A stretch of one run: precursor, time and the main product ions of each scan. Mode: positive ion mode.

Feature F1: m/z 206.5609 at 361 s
s (>50%): 105.037	197.016
m (15-50%): 179.006	95.051	160.994	150.988
w (<15%): 117.003	77.039	168.997	194.979	184.008

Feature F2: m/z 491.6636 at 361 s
s (>50%): 334.102	149.063
m (15-50%): 105.036	475.114
w (<15%): 371.087	335.105	215.026	389.097	285.069	476.118	197.015	150.066	267.058	345.070	106.039	179.005	273.083	372.091	336.100	390.100

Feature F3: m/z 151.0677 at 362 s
s (>50%): 105.037
m (15-50%): 95.051	77.041	149.062	106.040
w (<15%): 96.055	78.044

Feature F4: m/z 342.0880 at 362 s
s (>50%): 105.036	149.063
m (15-50%): 283.032	239.004	150.987	212.988
w (<15%): 195.014	168.998	150.066	163.077	106.039	230.999	95.052	265.018	77.041	109.103	220.995	177.004	194.977	133.102	284.036	257.013

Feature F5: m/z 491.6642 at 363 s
s (>50%): 334.102	149.063
m (15-50%): 105.036	475.114
w (<15%): 371.087	335.105	215.026	389.097	285.069	476.118	150.066	197.016	267.058	345.070	106.039	179.005	273.082	372.091	336.098	390.100

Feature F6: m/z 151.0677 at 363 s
s (>50%): 105.037
m (15-50%): 95.051	77.041	149.063	106.040
w (<15%): 96.055	78.044

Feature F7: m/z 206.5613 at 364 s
s (>50%): 105.037	197.016
m (15-50%): 179.006	95.051
w (<15%): 77.040	160.995	168.998	117.005	150.987	106.041	97.059	96.057

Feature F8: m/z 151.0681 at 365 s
s (>50%): 105.038
m (15-50%): 95.052	77.041
w (<15%): 106.041	149.063	96.054	78.045

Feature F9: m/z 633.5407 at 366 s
s (>50%): 281.253	299.263	263.241
m (15-50%): 245.230	149.063	282.256	300.267
w (<15%): 155.147	97.103	111.119	253.257	165.131	264.246	179.147	141.131	151.114	155.110	109.104	337.110	161.135	279.237	123.119

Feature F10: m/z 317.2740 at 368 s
s (>50%): 149.062
m (15-50%): 105.036
w (<15%): 150.066	81.073	95.088	109.102	106.039	119.088	147.120	133.104

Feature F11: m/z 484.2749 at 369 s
s (>50%): 299.264
m (15-50%): 300.267
w (<15%): 312.258	98.987	173.025	155.015	88.042	184.076	225.226	482.348	481.283	95.088	109.104	83.088	293.218	379.230	313.262	482.296	481.320	140.149	163.080	171.102

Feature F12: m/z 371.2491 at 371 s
s (>50%): 125.099	97.104
m (15-50%): 371.249	189.116	83.088	245.074	171.104	107.088	127.116	109.103
w (<15%): 135.083	263.086	153.093	369.263	227.131	93.073	149.063	79.058	143.109	81.073	135.121	83.053

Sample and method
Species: Homo sapiens
Instrument: maXis
Preparation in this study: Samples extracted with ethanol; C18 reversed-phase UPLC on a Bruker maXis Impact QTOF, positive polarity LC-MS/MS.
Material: feces
Clinical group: healthy late preterm infant
Method: C18 RP-UPLC maXis Impact positive mode
Tags: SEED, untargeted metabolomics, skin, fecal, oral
